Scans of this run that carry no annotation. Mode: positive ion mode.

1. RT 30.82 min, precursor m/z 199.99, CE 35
82.83=4
83.77=2
136.07=4
142.21=3
144.14=5
158.93=100
165.39=3
171.98=6
174.88=2
176.68=5
182.06=4
184.09=2

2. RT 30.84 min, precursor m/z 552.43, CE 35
242.81=22
505.91=10
535.07=6
538.46=100

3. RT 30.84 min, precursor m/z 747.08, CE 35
661.44=100

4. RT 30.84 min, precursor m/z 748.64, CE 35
439.98=100
463.37=51
707.72=73

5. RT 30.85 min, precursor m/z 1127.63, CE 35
736.49=67
1127.89=100

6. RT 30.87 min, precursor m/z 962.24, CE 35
489.41=50
755.04=100

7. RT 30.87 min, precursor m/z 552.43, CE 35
273.03=51
457.21=100
491.09=34
495.96=65
506.23=90
506.93=46
508.87=37
515.80=16
533.58=39
535.10=66

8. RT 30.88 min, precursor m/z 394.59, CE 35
336.24=30
353.99=54
380.47=100

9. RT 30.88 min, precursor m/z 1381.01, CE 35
554.53=100

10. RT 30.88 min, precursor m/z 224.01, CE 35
83.13=10
124.02=9
164.81=9
176.93=10
178.85=5
179.93=7
182.08=3
182.97=100
189.29=2
196.06=4
200.79=16
205.76=6
207.09=65
208.17=12

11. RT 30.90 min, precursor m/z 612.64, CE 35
282.24=100
400.59=71

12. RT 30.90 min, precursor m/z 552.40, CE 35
213.03=53
506.35=89
510.66=36
523.68=41
535.21=100

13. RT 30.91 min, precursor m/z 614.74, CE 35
358.57=39
548.87=100

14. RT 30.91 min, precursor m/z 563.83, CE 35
254.49=54
267.70=60
455.28=100
475.96=56

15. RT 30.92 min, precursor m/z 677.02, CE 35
474.62=100
575.99=52
619.25=62
621.62=82
631.29=62

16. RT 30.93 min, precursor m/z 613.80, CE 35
286.15=19
555.47=18
585.17=100
595.31=79
604.92=93

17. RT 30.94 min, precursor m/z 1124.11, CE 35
959.81=100
971.87=30

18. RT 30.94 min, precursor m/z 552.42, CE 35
446.04=47
533.55=100
535.10=56

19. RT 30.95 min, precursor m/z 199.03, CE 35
70.67=18
81.96=51
82.99=49
93.93=31
95.01=21
97.12=22
97.76=22
111.84=39
113.19=58
115.13=62
120.93=57
125.06=37
125.98=17
140.21=28
157.00=35
157.83=100
163.16=92
180.97=74

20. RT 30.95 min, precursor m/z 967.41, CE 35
894.93=100

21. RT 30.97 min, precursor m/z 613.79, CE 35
357.04=38
399.11=45
492.27=48
500.65=55
566.33=95
571.02=68
595.10=100

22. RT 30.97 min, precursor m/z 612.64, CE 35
576.82=100
595.66=85

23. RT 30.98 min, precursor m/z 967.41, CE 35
903.17=39
948.68=100

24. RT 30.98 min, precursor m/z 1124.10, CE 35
684.23=22
748.52=32
1097.56=100

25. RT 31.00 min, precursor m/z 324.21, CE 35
212.06=3
268.11=100

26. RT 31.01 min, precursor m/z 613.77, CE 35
457.18=100

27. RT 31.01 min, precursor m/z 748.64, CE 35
631.25=62
730.74=100

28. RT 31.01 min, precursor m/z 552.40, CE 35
524.36=100

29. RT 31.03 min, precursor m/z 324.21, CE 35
268.17=100
296.24=2

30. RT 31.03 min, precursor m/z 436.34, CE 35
254.61=6
391.10=100
418.32=8

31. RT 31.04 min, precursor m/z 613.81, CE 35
473.07=24
573.11=13
587.23=100
595.94=99

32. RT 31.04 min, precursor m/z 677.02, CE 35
258.56=41
501.33=100
608.89=72
633.80=37

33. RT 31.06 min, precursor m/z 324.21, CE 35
212.13=3
268.14=100

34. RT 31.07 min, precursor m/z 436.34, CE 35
160.86=2
391.16=100
397.76=5

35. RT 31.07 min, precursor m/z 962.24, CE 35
904.39=100

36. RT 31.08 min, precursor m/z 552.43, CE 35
256.18=15
336.94=14
506.31=69
508.63=100
513.95=37
525.35=85
534.98=38
535.90=58

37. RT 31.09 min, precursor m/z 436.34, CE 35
260.85=2
362.41=11
381.87=3
384.84=7
391.24=100

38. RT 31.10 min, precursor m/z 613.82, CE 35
294.08=32
496.82=18
549.65=8
564.83=100
567.99=49
570.17=29
591.96=75
595.97=78

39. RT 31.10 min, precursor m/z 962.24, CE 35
314.01=100

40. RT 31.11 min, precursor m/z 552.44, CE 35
254.81=100

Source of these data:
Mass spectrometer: LTQ-FT (Thermo Fisher Scientific)
This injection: a blank or control run
Project: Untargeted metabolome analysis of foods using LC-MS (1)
